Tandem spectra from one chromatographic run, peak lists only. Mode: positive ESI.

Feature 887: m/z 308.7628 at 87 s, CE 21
80.9478  1.00; 82.9449  0.30; 115.9798  0.14; 157.0347  0.15; 203.0860  0.95;
308.7630  0.41

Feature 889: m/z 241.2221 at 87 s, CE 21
87.9719  0.27; 102.1278  1.00

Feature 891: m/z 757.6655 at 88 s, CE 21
149.0450  0.22; 203.0855  0.48; 221.0850  0.23; 239.0950  0.22; 281.0513  0.46;
299.0620  1.00; 355.0702  0.30; 359.0283  0.50; 415.0363  0.42; 503.1077  0.32

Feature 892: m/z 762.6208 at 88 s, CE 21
85.8703  0.21; 104.8970  0.16; 150.0956  0.18; 203.0850  1.00; 230.2090  0.20;
277.2671  0.19; 535.5573  0.18; 548.6152  0.38; 550.6094  0.23; 582.4407  0.17

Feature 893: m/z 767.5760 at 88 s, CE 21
84.9122  0.34; 201.0245  0.39; 218.7537  0.35; 285.2551  0.38; 606.5684  0.92;
608.5650  1.00; 613.7075  0.38; 662.5295  0.42; 720.0747  0.39

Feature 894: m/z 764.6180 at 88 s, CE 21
236.7999  0.39; 245.8439  0.45; 282.0683  0.43; 360.8954  0.37; 403.4701  0.38;
550.6092  1.00; 707.4681  0.39

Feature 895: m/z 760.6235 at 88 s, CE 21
203.0857  1.00; 221.0847  0.29; 281.0518  0.37; 299.0622  0.69; 357.0676  0.29;
359.0304  0.29; 415.0342  0.29; 417.0353  0.26; 505.1050  0.28; 548.6099  0.36

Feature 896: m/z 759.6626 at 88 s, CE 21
149.0449  0.47; 203.0856  0.85; 281.0517  0.41; 299.0613  1.00; 300.0623  0.47;
355.0695  0.31; 359.0287  0.54; 415.0370  0.41; 429.0883  0.35; 504.1075  0.31

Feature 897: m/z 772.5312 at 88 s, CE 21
200.1619  0.23; 203.0852  1.00; 221.0850  0.26; 239.0958  0.25; 254.8238  0.21;
301.2456  0.22; 430.6959  0.28; 432.6938  0.34; 664.5288  0.50; 666.5243  0.88

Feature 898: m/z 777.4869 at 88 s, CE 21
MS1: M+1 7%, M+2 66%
203.0855  0.75; 256.8212  0.21; 372.7383  0.24; 374.7352  0.32; 432.6935  0.26;
488.6552  0.34; 490.6512  0.21; 546.6150  0.25; 722.4871  0.42; 724.4827  1.00

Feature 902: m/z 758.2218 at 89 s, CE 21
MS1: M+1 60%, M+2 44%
149.0448  0.08; 281.0509  0.14; 299.0617  0.26; 341.0181  0.08; 355.0705  0.13;
359.0274  0.13; 415.0359  0.14; 429.0889  0.16; 503.1065  0.08; 758.2213  1.00

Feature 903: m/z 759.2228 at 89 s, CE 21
149.0451  0.06; 203.0852  0.19; 281.0511  0.09; 299.0618  0.19; 300.0618  0.08;
356.0717  0.07; 359.0292  0.09; 416.0364  0.07; 430.0883  0.06; 759.2219  1.00

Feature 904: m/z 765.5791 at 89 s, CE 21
119.8468  0.30; 152.0007  0.32; 165.8033  0.31; 254.8250  0.39; 318.8266  0.30;
488.6568  0.55; 490.6528  0.33; 604.5714  1.00; 606.5685  1.00; 748.0677  0.30

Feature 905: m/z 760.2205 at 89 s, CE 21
149.0448  0.09; 184.0737  0.08; 203.0853  0.23; 221.0846  0.07; 299.0617  0.17;
355.0702  0.07; 417.0367  0.09; 505.1066  0.07; 546.6145  0.10; 760.2206  1.00

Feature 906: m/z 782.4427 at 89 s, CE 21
254.8225  0.11; 256.8209  0.18; 314.7801  0.08; 372.7378  0.13; 374.7354  0.08;
430.6957  0.19; 432.6934  0.22; 490.6517  0.08; 548.6107  0.09; 782.4417  1.00

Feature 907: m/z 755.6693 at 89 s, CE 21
80.9480  1.00; 104.8968  0.45; 153.8905  0.45; 178.0980  0.45; 253.7237  0.46;
258.0450  0.41; 459.2093  0.45

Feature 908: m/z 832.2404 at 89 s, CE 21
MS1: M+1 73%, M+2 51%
102.9641  0.05; 221.0844  0.10; 239.0943  0.05; 259.0618  0.05; 281.0518  0.08;
299.0623  0.12; 355.0701  0.53; 359.0299  0.05; 429.0885  0.09; 832.2401  1.00

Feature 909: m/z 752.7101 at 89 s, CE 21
80.9479  0.34; 119.1623  0.18; 176.8134  0.17; 181.1739  0.17; 188.9320  0.17;
196.8643  0.18; 203.0855  1.00; 248.8327  0.18; 538.4763  0.20; 589.0850  0.18

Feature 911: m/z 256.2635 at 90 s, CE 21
80.9478  0.26; 82.9448  0.08; 138.9066  0.04; 140.9035  0.05; 194.0091  0.08;
196.8650  0.02; 198.8622  0.08; 256.2634  1.00

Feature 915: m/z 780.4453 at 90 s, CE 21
203.0851  0.14; 254.8235  0.13; 256.8208  0.11; 372.7382  0.14; 430.6959  0.22;
432.6935  0.11; 488.6544  0.14; 546.6119  0.11; 548.6101  0.09; 780.4450  1.00

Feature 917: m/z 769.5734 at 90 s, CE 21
80.9477  0.38; 256.8192  0.26; 430.6942  0.29; 490.6552  0.30; 492.6501  0.30;
548.6063  0.37; 606.5729  0.34; 608.5664  1.00; 610.5656  0.60; 624.3460  0.28

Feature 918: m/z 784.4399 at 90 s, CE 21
256.8204  0.13; 258.8177  0.11; 316.7760  0.08; 374.7353  0.12; 430.6965  0.10;
432.6935  0.21; 434.6900  0.16; 490.6529  0.13; 550.6072  0.10; 784.4386  1.00

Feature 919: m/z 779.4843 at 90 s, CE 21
82.9450  0.26; 254.8242  0.38; 256.8213  0.46; 258.8187  0.24; 374.7356  0.35;
432.6934  0.38; 490.6518  0.34; 548.6089  0.26; 724.4839  0.47; 726.4807  1.00

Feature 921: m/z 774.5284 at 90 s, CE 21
256.8209  0.26; 314.7778  0.23; 404.6543  0.19; 432.6929  0.42; 434.6899  0.21;
548.6114  0.30; 550.6074  0.35; 666.5233  0.85; 668.5239  1.00; 722.4856  0.28

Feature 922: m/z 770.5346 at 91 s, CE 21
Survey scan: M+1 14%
80.9478  0.17; 314.7784  0.18; 430.6970  0.28; 488.6550  0.14; 490.6528  0.17;
546.6158  0.21; 548.6092  0.34; 662.5296  0.28; 664.5279  1.00; 704.6438  0.15

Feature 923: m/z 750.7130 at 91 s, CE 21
80.9480  0.49; 90.0364  0.14; 144.9222  0.18; 203.0859  1.00; 232.0286  0.16;
621.0220  0.20

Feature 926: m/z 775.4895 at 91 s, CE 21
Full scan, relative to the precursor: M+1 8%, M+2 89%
254.8240  0.25; 256.8207  0.21; 370.7407  0.10; 372.7379  0.28; 430.6987  0.17;
432.6931  0.13; 488.6546  0.25; 490.6502  0.16; 720.4890  0.24; 722.4863  1.00

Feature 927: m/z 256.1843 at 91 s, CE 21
80.9478  0.36; 82.9449  0.12; 138.9063  0.04; 140.9033  0.08; 194.0094  0.08;
196.8643  0.04; 198.8622  0.10; 256.1842  1.00

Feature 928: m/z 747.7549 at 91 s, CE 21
106.9175  0.85; 131.8437  1.00; 192.1222  0.92; 225.9642  0.80; 264.0461  0.85;
299.7661  0.82; 319.7393  0.83; 324.3928  0.79; 339.9306  0.99; 491.3277  0.90

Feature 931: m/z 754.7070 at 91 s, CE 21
79.9593  0.31; 80.9479  1.00; 82.9452  0.52; 86.9334  0.30; 91.9346  0.34;
135.0055  0.32; 192.8733  0.34; 666.5178  0.42; 701.5521  0.34

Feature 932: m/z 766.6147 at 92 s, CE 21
215.8484  0.53; 217.2151  0.44; 220.0827  0.44; 470.4468  0.45; 506.1361  0.53;
550.6084  0.68; 606.5677  0.73; 608.5668  0.64; 660.5322  1.00

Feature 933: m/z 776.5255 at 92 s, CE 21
254.8234  0.84; 258.8170  0.41; 312.7823  0.48; 370.7412  0.57; 428.6991  0.65;
486.6567  0.49; 544.6154  0.54; 668.5228  1.00; 670.5198  0.70; 724.4897  0.71

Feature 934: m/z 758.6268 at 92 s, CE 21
149.0449  0.39; 239.0947  0.29; 281.0518  0.53; 299.0616  1.00; 355.0704  0.43;
359.0278  0.45; 415.0371  0.43; 429.0896  0.56; 503.1059  0.46; 546.6138  0.24

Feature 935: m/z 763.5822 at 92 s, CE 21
159.1097  0.17; 169.9883  0.20; 203.0852  1.00; 320.9619  0.16; 351.1100  0.17;
488.6555  0.30; 497.0244  0.21; 604.5716  0.58

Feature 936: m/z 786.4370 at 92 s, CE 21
256.8211  0.10; 258.8180  0.12; 316.7770  0.07; 374.7341  0.10; 376.7327  0.10;
432.6948  0.09; 434.6910  0.13; 490.6545  0.08; 552.6047  0.07; 786.4361  1.00

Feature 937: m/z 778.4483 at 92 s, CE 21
254.8232  0.23; 256.8212  0.10; 312.7823  0.11; 370.7414  0.11; 428.6999  0.17;
430.6960  0.22; 486.6563  0.10; 488.6567  0.16; 546.6130  0.16; 778.4477  1.00

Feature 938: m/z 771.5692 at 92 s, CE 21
254.8238  0.49; 309.2820  0.39; 370.7391  0.44; 501.3191  0.43; 550.6056  0.49;
608.5640  0.44; 610.5636  1.00; 664.5259  0.63; 666.5247  0.50; 718.4935  0.75

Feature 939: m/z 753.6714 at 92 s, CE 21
80.9479  1.00; 113.0266  0.29; 132.0263  0.28; 149.0456  0.28; 165.9401  0.29;
191.8530  0.26; 265.1697  0.31; 340.7204  0.29; 488.6552  0.29

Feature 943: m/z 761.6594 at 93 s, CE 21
113.0283  0.17; 203.0855  1.00; 241.9636  0.16; 300.0622  0.16; 432.0887  0.18;
439.1067  0.18; 602.5755  0.22

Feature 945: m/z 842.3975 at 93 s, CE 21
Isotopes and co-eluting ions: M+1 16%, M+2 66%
374.7349  0.16; 432.6925  0.15; 434.6885  0.13; 521.6158  0.12; 548.6116  0.12;
550.6050  0.11; 622.7156  0.12; 625.0449  0.12; 782.4443  0.21; 784.4395  1.00

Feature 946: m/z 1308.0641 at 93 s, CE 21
548.6104  0.04; 662.5256  0.05; 664.5269  0.09; 666.5236  0.08; 778.4487  0.05;
780.4451  0.24; 782.4426  0.40; 784.4397  0.33; 786.4382  0.07; 1308.0640  1.00

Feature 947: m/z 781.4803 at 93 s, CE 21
82.9452  0.40; 256.8203  1.00; 258.8181  0.61; 430.6970  0.54; 432.6933  0.93;
434.6911  0.37; 490.6530  0.60; 492.6509  0.38; 726.4825  0.52; 728.4774  0.83

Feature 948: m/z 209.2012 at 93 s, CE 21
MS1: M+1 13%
209.0455  0.03; 209.0804  0.08; 209.0949  0.03; 209.1170  0.08; 209.1316  0.05;
209.1537  0.13; 209.1647  0.03; 209.2012  1.00

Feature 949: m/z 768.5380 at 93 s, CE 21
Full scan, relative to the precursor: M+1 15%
181.9807  0.22; 254.8240  0.29; 338.9144  0.21; 428.7014  0.28; 430.6952  0.28;
546.6137  0.28; 587.3829  0.24; 625.0469  0.31; 660.5350  0.30; 662.5324  1.00

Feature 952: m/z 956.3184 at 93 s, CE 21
254.8237  0.19; 430.6967  0.24; 488.6554  0.19; 490.6512  0.25; 546.6152  0.29;
548.6094  0.32; 664.5274  0.22; 780.4426  0.70; 782.4411  1.00; 956.3192  0.74

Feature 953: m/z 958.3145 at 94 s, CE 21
256.8218  0.23; 430.6950  0.22; 432.6936  0.31; 490.6509  0.31; 548.6088  0.29;
550.6063  0.19; 780.4448  0.37; 782.4398  0.78; 784.4411  1.00; 958.3137  0.58

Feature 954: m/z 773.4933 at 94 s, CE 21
231.1309  0.17; 254.8244  0.39; 256.8221  0.22; 370.7405  0.19; 417.4030  0.18;
486.6562  0.21; 488.6542  0.28; 570.3793  0.19; 666.5279  0.17; 720.4887  1.00

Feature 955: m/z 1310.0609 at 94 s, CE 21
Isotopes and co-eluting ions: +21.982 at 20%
203.0853  0.19; 664.5229  0.10; 666.5237  0.09; 668.5198  0.08; 780.4427  0.18;
782.4414  0.43; 784.4371  0.45; 786.4342  0.17; 1204.1173  0.05; 1310.0599  1.00

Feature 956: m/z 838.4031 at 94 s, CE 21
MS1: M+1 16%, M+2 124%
187.0044  0.17; 224.7531  0.19; 430.6968  0.38; 442.0241  0.16; 595.2561  0.17;
647.2085  0.17; 778.4496  0.25; 780.4435  1.00

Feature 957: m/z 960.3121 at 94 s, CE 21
202.0900  0.26; 430.6955  0.25; 432.6935  0.36; 434.6914  0.37; 548.6132  0.29;
550.6100  0.29; 782.4425  0.44; 784.4412  1.00; 786.4412  0.46; 960.3049  0.72

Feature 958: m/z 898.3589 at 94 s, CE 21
96.9381  0.18; 163.0335  0.21; 326.0007  0.19; 430.6990  0.39; 490.6516  0.35;
546.6119  0.26; 548.6106  0.49; 780.4462  0.64; 782.4403  1.00; 784.4421  0.17

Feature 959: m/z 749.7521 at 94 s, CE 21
80.9480  0.22; 88.9409  0.17; 100.0300  0.18; 104.1398  0.19; 130.1310  0.18;
203.0851  1.00; 477.5546  0.17; 603.4784  0.18; 619.1805  0.17; 663.2758  0.19

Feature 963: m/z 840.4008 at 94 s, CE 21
119.8323  0.14; 198.8623  0.17; 203.0852  0.80; 256.8207  0.22; 287.1719  0.13;
354.4308  0.14; 490.6516  0.16; 548.6096  0.18; 780.4444  0.45; 782.4399  1.00

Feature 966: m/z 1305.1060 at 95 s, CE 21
203.0856  1.00; 412.2758  0.18; 664.5302  0.20; 666.5282  0.32; 778.4463  0.39;
780.4436  0.69; 782.4425  0.68; 784.4387  0.73; 1250.0901  0.27; 1252.1016  0.68

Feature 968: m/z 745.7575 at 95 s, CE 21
114.8390  0.16; 145.1516  0.17; 145.9151  0.15; 161.0819  0.14; 203.0852  1.00;
209.9119  0.16; 248.2775  0.16; 305.0988  0.15; 375.3800  0.17; 643.2723  0.14

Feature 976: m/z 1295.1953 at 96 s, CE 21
186.1830  0.33; 311.2203  0.33; 355.9669  0.37; 517.1174  0.38; 666.5204  0.40;
782.4432  0.74; 784.4371  0.75; 1132.1854  0.37; 1134.1893  1.00; 1136.1855  0.70

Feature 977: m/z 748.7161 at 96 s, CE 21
86.9729  0.88; 237.2323  0.89; 431.1678  1.00; 494.9870  0.83; 497.3647  0.86;
498.3031  0.81; 511.5243  0.84; 586.2274  0.82

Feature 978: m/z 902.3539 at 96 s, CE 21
203.0857  1.00; 204.9606  0.24; 420.9112  0.27; 784.4386  0.63; 786.4343  0.42;
846.4448  0.23; 867.6841  0.20; 897.3792  0.21

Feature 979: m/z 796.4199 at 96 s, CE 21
84.9032  0.07; 85.9269  0.07; 96.9218  0.11; 270.7983  0.07; 388.7142  0.09;
446.6694  0.15; 562.5867  0.08; 564.5840  0.10; 655.1780  0.07; 796.4180  1.00

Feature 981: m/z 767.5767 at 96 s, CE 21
94.0847  0.20; 134.9801  0.24; 213.7878  0.18; 256.8220  0.22; 488.6573  0.23;
490.6527  0.50; 604.5760  0.26; 606.5693  1.00; 608.5669  0.78; 762.0574  0.23

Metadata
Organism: Homo sapiens; human cytomegalovirus
Mass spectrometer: Thermo Orbitrap Exploris 240
Study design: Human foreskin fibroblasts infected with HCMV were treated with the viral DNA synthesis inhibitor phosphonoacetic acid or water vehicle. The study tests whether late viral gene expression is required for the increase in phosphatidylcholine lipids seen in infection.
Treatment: HCMV infection with vehicle (water)
Time: 72 hours post infection
Strain: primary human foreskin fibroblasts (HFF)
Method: positive mode, reversed phase C18
Material: cultured primary fibroblast cells
Study: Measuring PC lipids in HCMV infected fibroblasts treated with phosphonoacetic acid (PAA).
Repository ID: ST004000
